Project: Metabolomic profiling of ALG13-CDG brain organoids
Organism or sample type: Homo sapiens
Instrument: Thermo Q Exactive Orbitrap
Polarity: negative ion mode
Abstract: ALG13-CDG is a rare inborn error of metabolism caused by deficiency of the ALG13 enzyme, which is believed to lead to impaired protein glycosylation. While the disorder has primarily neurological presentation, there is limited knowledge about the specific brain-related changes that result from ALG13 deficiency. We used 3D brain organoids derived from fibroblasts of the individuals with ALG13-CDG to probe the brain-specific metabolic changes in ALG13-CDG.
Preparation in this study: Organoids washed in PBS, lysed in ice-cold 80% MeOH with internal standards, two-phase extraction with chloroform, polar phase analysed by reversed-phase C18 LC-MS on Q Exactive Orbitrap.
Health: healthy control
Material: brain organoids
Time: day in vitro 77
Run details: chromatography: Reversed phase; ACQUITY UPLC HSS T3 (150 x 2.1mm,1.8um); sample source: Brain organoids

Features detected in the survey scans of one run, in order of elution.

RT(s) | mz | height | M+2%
1834 | 501.355 | 9.0e5 | -
1835 | 434.302 | 7.0e5 | -
1838 | 421.307 | 2.5e6 | -
1838 | 353.280 | 1.8e6 | -
1838 | 486.428 | 5.5e5 | -
1839 | 526.459 | 1.3e6 | -
1839 | 130.944 | 9.5e6 | -
1839 | 378.337 | 4.9e6 | -
1839 | 424.343 | 7.3e5 | -
1840 | 414.314 | 8.3e5 | -
1840 | 172.098 | 3.1e6 | -
1840 | 213.186 | 5.8e5 | -
1842 | 212.165 | 2.2e6 | -
1842 | 369.275 | 1.6e6 | -
1842 | 338.269 | 9.8e5 | -
1842 | 422.327 | 8.5e5 | -
1843 | 427.390 | 1.5e7 | 3
1843 | 254.249 | 1.9e6 | -
1843 | 759.663 | 9.2e5 | -
1843 | 599.321 | 7.0e5 | -
1844 | 499.339 | 8.3e5 | -
1846 | 489.278 | 8.3e5 | -
1846 | 115.921 | 1.7e7 | -
1847 | 403.317 | 9.1e5 | -
1847 | 432.385 | 7.5e5 | -
1847 | 483.380 | 3.5e6 | 4
1847 | 401.338 | 1.8e6 | -
1847 | 423.359 | 9.5e5 | -
1849 | 698.295 | 1.8e6 | -
1849 | 530.370 | 1.3e6 | -
1849 | 468.381 | 8.7e5 | -
1849 | 239.059 | 5.5e5 | -
1850 | 473.283 | 7.9e6 | 4
1850 | 376.321 | 7.0e5 | -
1850 | 322.274 | 6.4e5 | -
1850 | 413.374 | 4.5e6 | 3
1850 | 382.296 | 4.3e6 | -
1851 | 225.197 | 5.7e5 | -
1852 | 409.343 | 9.1e5 | -
1852 | 172.966 | 8.6e5 | -
1854 | 227.201 | 7.0e6 | -
1855 | 442.365 | 7.0e5 | -
1856 | 353.269 | 1.0e6 | -
1857 | 318.243 | 8.5e6 | 2
1860 | 448.318 | 3.9e6 | 5
1860 | 455.349 | 8.8e5 | -
1860 | 388.296 | 2.7e6 | -
1861 | 130.944 | 1.1e7 | -
1862 | 469.401 | 5.5e5 | -
1863 | 397.307 | 1.7e6 | -
1864 | 339.301 | 2.3e6 | -
1865 | 130.944 | 1.2e7 | -
1865 | 394.343 | 7.5e5 | -
1865 | 443.349 | 6.5e5 | -
1866 | 378.337 | 8.3e6 | 3
1866 | 355.296 | 3.8e6 | -
1866 | 414.314 | 1.7e6 | -
1866 | 454.365 | 7.4e5 | -
1866 | 424.343 | 1.4e6 | -
1866 | 416.321 | 1.4e6 | -
1866 | 481.401 | 1.2e6 | -
1866 | 415.354 | 1.2e6 | -
1867 | 323.153 | 9.9e5 | -
1869 | 383.174 | 4.2e6 | 11
1870 | 760.667 | 9.1e5 | -
1871 | 578.491 | 7.2e5 | -
1871 | 125.097 | 5.4e5 | -
1872 | 254.249 | 3.7e6 | -
1872 | 759.664 | 1.7e6 | -
1872 | 773.679 | 6.3e5 | -
1872 | 509.394 | 5.5e5 | -
1872 | 314.269 | 8.7e5 | -
1873 | 253.217 | 7.6e6 | -
1874 | 130.944 | 1.1e7 | -
1874 | 439.318 | 1.5e6 | -
1876 | 447.344 | 9.1e5 | -
1876 | 454.354 | 7.6e5 | -
1877 | 556.386 | 2.1e6 | 7
1877 | 411.322 | 8.9e5 | -
1877 | 141.017 | 5.9e6 | -
1879 | 75.009 | 1.9e6 | -
1879 | 98.025 | 7.9e5 | -
1880 | 455.385 | 1.0e7 | -
1880 | 395.364 | 1.7e6 | -
1880 | 431.341 | 1.1e6 | 36
1880 | 238.217 | 7.5e5 | -
1880 | 220.207 | 6.9e5 | -
1880 | 269.260 | 5.7e5 | -
1881 | 341.280 | 7.6e5 | -
1881 | 556.434 | 7.6e5 | -
1881 | 363.277 | 6.6e5 | -
1883 | 387.322 | 6.4e6 | 2
1883 | 267.244 | 2.0e6 | -
1883 | 346.286 | 9.2e5 | -
1883 | 433.320 | 9.2e5 | 27
1883 | 327.301 | 7.9e5 | -
1883 | 532.389 | 7.2e5 | -
1886 | 346.286 | 8.6e5 | -
1886 | 394.352 | 7.0e5 | -
1887 | 170.119 | 2.7e6 | -
1888 | 467.349 | 1.1e6 | -
1888 | 196.171 | 5.8e5 | -
1889 | 407.327 | 1.1e6 | -
1890 | 462.333 | 7.6e6 | 4
1890 | 402.312 | 4.7e6 | -
1890 | 438.289 | 7.6e5 | 29
1890 | 469.438 | 6.4e5 | -
1890 | 241.217 | 3.8e6 | -
1890 | 518.370 | 5.6e5 | -
1891 | 326.269 | 2.1e6 | -
1891 | 369.275 | 1.5e6 | -
1892 | 386.290 | 1.3e6 | -
1893 | 130.944 | 9.3e6 | -
1893 | 337.285 | 2.6e6 | -
1894 | 346.286 | 9.4e5 | -
1894 | 425.338 | 9.2e5 | -
1895 | 335.270 | 3.0e6 | -
1895 | 457.364 | 2.8e6 | -
1895 | 409.343 | 6.0e5 | -
1895 | 338.289 | 5.7e5 | -
1897 | 469.365 | 2.4e6 | -
1897 | 481.401 | 1.6e6 | -
1897 | 283.239 | 1.2e6 | -
1897 | 414.333 | 1.2e6 | -
1897 | 354.312 | 5.6e5 | -
1898 | 484.376 | 6.5e5 | -
1899 | 110.976 | 1.1e6 | -
1900 | 279.232 | 1.3e7 | 2
1900 | 96.009 | 9.8e5 | -
1902 | 471.380 | 5.5e5 | -
1903 | 130.944 | 9.3e6 | -
1903 | 346.286 | 9.8e5 | -
1904 | 459.380 | 1.0e6 | -
1905 | 413.290 | 2.0e6 | -
1906 | 115.921 | 1.4e7 | -
1907 | 130.944 | 9.1e6 | -
1908 | 447.344 | 6.8e5 | -
1909 | 279.244 | 1.1e6 | -
1909 | 346.286 | 9.7e5 | -
1912 | 415.317 | 1.3e6 | -
1912 | 355.295 | 4.7e6 | -
1913 | 130.944 | 9.9e6 | -
1913 | 441.370 | 1.5e6 | -
1913 | 558.420 | 9.2e5 | -
1913 | 417.325 | 5.8e5 | -
1913 | 381.348 | 1.6e6 | -
1914 | 487.375 | 1.2e6 | -
1915 | 130.944 | 9.9e6 | -
1916 | 393.294 | 5.6e5 | -
1917 | 75.009 | 1.9e6 | -
1919 | 130.944 | 1.0e7 | -
1919 | 455.422 | 7.6e5 | -
1919 | 426.370 | 5.7e5 | -
1919 | 486.391 | 1.1e6 | -
1920 | 115.921 | 1.6e7 | -
1920 | 392.291 | 6.1e6 | -
1920 | 457.401 | 2.5e6 | -
1920 | 583.353 | 1.1e6 | -
1920 | 393.285 | 9.7e5 | -
1921 | 331.267 | 8.7e6 | 3
1921 | 393.348 | 3.7e6 | -
1921 | 108.996 | 1.7e6 | -
1921 | 346.286 | 1.2e6 | -
1921 | 453.370 | 1.5e6 | -
1923 | 130.944 | 9.2e6 | -
1923 | 439.318 | 2.3e6 | -
1924 | 473.360 | 7.5e5 | -
1924 | 393.294 | 5.7e5 | -
1925 | 337.322 | 5.0e6 | -
1925 | 397.343 | 9.3e5 | -
1926 | 346.285 | 1.2e6 | -
1926 | 257.239 | 6.8e5 | -
1928 | 87.045 | 1.7e7 | -
1928 | 255.225 | 6.1e5 | -
1929 | 701.593 | 6.9e5 | -
1930 | 130.944 | 1.1e7 | -
1930 | 587.508 | 4.2e6 | 7
1930 | 601.524 | 1.3e6 | -
1930 | 337.235 | 1.1e6 | -
1930 | 443.385 | 9.9e5 | -
1930 | 315.253 | 7.6e5 | -
1930 | 511.474 | 1.4e6 | -
1932 | 87.045 | 1.7e7 | -
1932 | 526.459 | 8.4e5 | -
1932 | 558.402 | 5.5e5 | -
1932 | 75.009 | 9.3e5 | -
1932 | 346.285 | 9.2e5 | -
1932 | 524.379 | 6.0e5 | -
1934 | 539.370 | 7.0e5 | -
1934 | 523.376 | 1.9e6 | -
1934 | 499.331 | 1.2e6 | 29
1934 | 381.259 | 6.9e5 | -
1935 | 367.243 | 1.5e6 | -
1936 | 532.386 | 1.1e6 | -
1936 | 425.338 | 8.7e5 | -
1936 | 885.546 | 7.5e5 | 19
1936 | 326.269 | 8.4e5 | -
1942 | 432.385 | 1.1e6 | -
1942 | 433.357 | 7.8e5 | -
1944 | 87.045 | 1.6e7 | -
1945 | 130.944 | 9.1e6 | -
1945 | 75.009 | 7.3e5 | -
1946 | 339.301 | 8.0e5 | -
1946 | 455.385 | 4.2e6 | -
1946 | 531.475 | 6.3e5 | -
1947 | 417.333 | 8.0e5 | -
1947 | 87.045 | 1.6e7 | -
1949 | 299.270 | 8.3e5 | -
1949 | 469.438 | 6.6e5 | -
1950 | 281.248 | 1.1e7 | 2
1950 | 457.401 | 1.0e7 | 4
1950 | 536.444 | 7.1e5 | -
1950 | 325.322 | 6.9e5 | -
1950 | 87.045 | 1.7e7 | -
1950 | 75.009 | 1.1e6 | -
1952 | 469.401 | 2.0e6 | -
1952 | 341.316 | 1.4e6 | -
1952 | 346.286 | 1.2e6 | -
1953 | 401.338 | 2.0e6 | -
1953 | 378.337 | 1.3e6 | -
1953 | 115.921 | 1.6e7 | -
1953 | 438.359 | 4.4e6 | 4
1956 | 455.422 | 1.3e6 | -
1956 | 534.464 | 1.0e6 | -
1957 | 353.316 | 5.1e6 | -
1957 | 454.354 | 7.8e5 | -
1958 | 415.306 | 1.6e6 | -
1958 | 394.332 | 8.2e5 | -
1958 | 329.199 | 6.2e5 | -
1960 | 269.248 | 1.3e6 | -
1960 | 346.286 | 1.1e6 | -
1961 | 492.406 | 9.8e5 | -
1962 | 346.285 | 1.1e6 | -
1964 | 537.391 | 5.0e6 | -
1964 | 513.347 | 1.7e6 | -
1964 | 487.375 | 8.8e5 | -
1964 | 539.371 | 6.4e5 | -
1964 | 115.921 | 1.5e7 | -
1964 | 553.386 | 2.5e6 | -
1965 | 130.944 | 9.3e6 | -
1965 | 395.364 | 4.9e6 | 4
1965 | 431.341 | 9.5e5 | 33
1968 | 346.286 | 1.2e6 | -
1970 | 75.009 | 8.8e5 | -
1971 | 526.459 | 1.5e6 | -
1971 | 505.375 | 5.4e6 | -
1974 | 424.390 | 8.7e5 | -
1974 | 279.244 | 9.6e5 | -
1975 | 335.270 | 1.0e6 | -
1976 | 457.365 | 6.0e5 | -
1978 | 469.365 | 6.3e5 | -
1979 | 130.944 | 9.4e6 | -
1979 | 115.921 | 1.5e7 | -
1979 | 210.150 | 5.8e6 | -
1979 | 346.286 | 1.2e6 | -
1982 | 346.285 | 1.3e6 | -
1986 | 346.285 | 1.2e6 | -
1987 | 115.921 | 1.6e7 | -
1987 | 445.354 | 1.7e6 | -
1987 | 469.438 | 1.5e6 | -
1987 | 463.328 | 1.2e6 | -
1990 | 471.380 | 7.7e5 | -
1990 | 130.944 | 8.9e6 | -
1991 | 346.286 | 1.3e6 | -
1992 | 115.921 | 1.7e7 | -
1994 | 346.285 | 1.2e6 | -
1997 | 345.282 | 7.1e6 | -
1998 | 75.009 | 8.0e5 | -
1998 | 210.150 | 5.5e6 | -
1999 | 528.475 | 3.2e6 | -
2000 | 406.307 | 2.8e6 | -
2000 | 468.454 | 1.0e6 | -
2000 | 346.286 | 1.3e6 | -
2001 | 564.475 | 6.5e5 | -
2002 | 429.370 | 1.8e6 | -
2003 | 115.921 | 1.7e7 | -
2003 | 75.009 | 6.9e5 | -
2004 | 506.379 | 1.5e6 | -
2004 | 346.286 | 1.3e6 | -
2005 | 492.406 | 8.7e5 | -
2005 | 816.573 | 7.5e5 | -
2007 | 705.552 | 7.7e5 | -
2008 | 405.304 | 1.3e7 | -
2008 | 115.921 | 1.5e7 | -
2009 | 452.386 | 3.8e6 | 4
2009 | 392.364 | 2.4e6 | -
2009 | 75.009 | 8.1e5 | -
2010 | 509.433 | 6.3e5 | -
2011 | 130.944 | 8.4e6 | -
2013 | 87.009 | 2.0e6 | -
2014 | 115.921 | 1.7e7 | -
2014 | 210.150 | 5.7e6 | -
2016 | 697.438 | 9.6e5 | -
2019 | 87.045 | 1.6e7 | -
2019 | 130.944 | 8.5e6 | -
2022 | 158.119 | 6.3e6 | -
2022 | 396.218 | 1.1e6 | -
2022 | 123.012 | 9.9e5 | -
2024 | 87.045 | 1.7e7 | -
2025 | 75.009 | 7.5e5 | -
2026 | 112.002 | 1.3e6 | -
2027 | 615.539 | 6.5e5 | -
2027 | 75.009 | 5.9e5 | -
2028 | 115.921 | 1.6e7 | -
2029 | 75.009 | 1.1e6 | -
2030 | 87.045 | 1.5e7 | -
2030 | 115.921 | 1.5e7 | -
2033 | 346.285 | 9.3e5 | -
2033 | 141.017 | 7.9e6 | -
2034 | 115.921 | 1.7e7 | -
2034 | 130.944 | 8.5e6 | -
2034 | 116.929 | 3.1e6 | -
2034 | 346.286 | 8.8e5 | -
2035 | 408.348 | 7.5e5 | -
2039 | 141.017 | 1.0e7 | -
2039 | 542.454 | 5.5e5 | -
2040 | 158.119 | 5.8e6 | -
2042 | 141.017 | 1.2e7 | -
2043 | 75.009 | 7.6e5 | -
2044 | 130.944 | 8.7e6 | -
2046 | 158.119 | 5.8e6 | -
2046 | 116.929 | 3.3e6 | -
2048 | 116.929 | 3.2e6 | -
2048 | 87.045 | 1.6e7 | -
2048 | 158.119 | 5.8e6 | -
2050 | 115.921 | 1.7e7 | -
2050 | 130.944 | 1.1e7 | -
2050 | 594.486 | 7.9e5 | -
2052 | 87.009 | 2.4e6 | -
2052 | 75.009 | 9.3e5 | -
2052 | 87.045 | 1.6e7 | -
2052 | 158.119 | 6.2e6 | -
2053 | 130.944 | 1.2e7 | -
2053 | 650.420 | 5.6e5 | -
2054 | 578.491 | 3.2e6 | 8
2057 | 145.014 | 7.3e5 | -
2058 | 87.045 | 1.5e7 | -
2058 | 234.976 | 2.3e6 | -
2060 | 236.971 | 9.1e5 | -
2062 | 223.020 | 4.7e6 | -
2063 | 308.147 | 8.0e5 | -
2063 | 155.002 | 1.1e6 | -
2063 | 96.970 | 1.1e6 | -
2065 | 96.960 | 1.1e6 | -
2065 | 223.020 | 7.3e6 | -
2065 | 113.022 | 5.5e6 | -
2067 | 130.944 | 1.2e7 | -
2067 | 117.929 | 7.4e5 | -
2068 | 116.929 | 6.3e6 | -
2068 | 185.043 | 1.1e6 | -
2068 | 169.012 | 9.3e5 | -
2068 | 75.009 | 6.2e5 | -
2068 | 240.122 | 6.2e5 | -
2069 | 130.944 | 1.1e7 | 1
2069 | 127.001 | 8.9e6 | -
2069 | 157.012 | 6.5e5 | -
2070 | 99.006 | 1.6e6 | -
2070 | 316.978 | 6.5e5 | -
2071 | 134.047 | 7.2e5 | -
2071 | 195.025 | 6.5e5 | -
2071 | 178.973 | 5.7e5 | -
2071 | 218.986 | 9.1e5 | -
2072 | 204.971 | 8.8e5 | -
2072 | 181.009 | 3.9e6 | -
2072 | 166.994 | 7.6e5 | -
2072 | 171.028 | 6.6e5 | -
2073 | 221.002 | 6.9e5 | -
2074 | 169.048 | 4.6e6 | -
2074 | 251.051 | 1.9e6 | -
2074 | 246.981 | 1.6e6 | -
2074 | 235.017 | 1.5e6 | -
2074 | 112.986 | 7.9e5 | -
2074 | 275.009 | 6.1e5 | -
2074 | 127.001 | 1.1e7 | -
2074 | 249.033 | 7.3e5 | -
2074 | 288.989 | 6.2e5 | -
2074 | 116.973 | 5.7e5 | -
2075 | 248.997 | 1.5e6 | -
2075 | 303.004 | 1.9e6 | -
2075 | 317.020 | 1.5e6 | -
2075 | 385.007 | 8.4e5 | -
2076 | 263.012 | 7.9e6 | 2
2076 | 277.028 | 3.1e6 | -
2076 | 330.999 | 2.0e6 | -
2076 | 359.030 | 1.2e6 | -
2076 | 501.019 | 7.5e5 | -
2076 | 443.013 | 7.0e5 | -
2076 | 583.023 | 7.0e5 | -
2076 | 665.025 | 5.5e5 | -
2076 | 345.014 | 7.2e6 | -
2076 | 427.019 | 3.0e6 | -
2076 | 485.024 | 1.9e6 | -
2076 | 413.003 | 8.9e5 | -
2076 | 441.034 | 5.8e5 | -
2076 | 553.012 | 5.6e5 | -
2076 | 471.009 | 5.5e5 | -
2077 | 333.054 | 1.2e6 | -
2078 | 87.045 | 1.1e7 | -
2078 | 403.021 | 8.7e5 | -
2078 | 731.032 | 5.9e5 | -
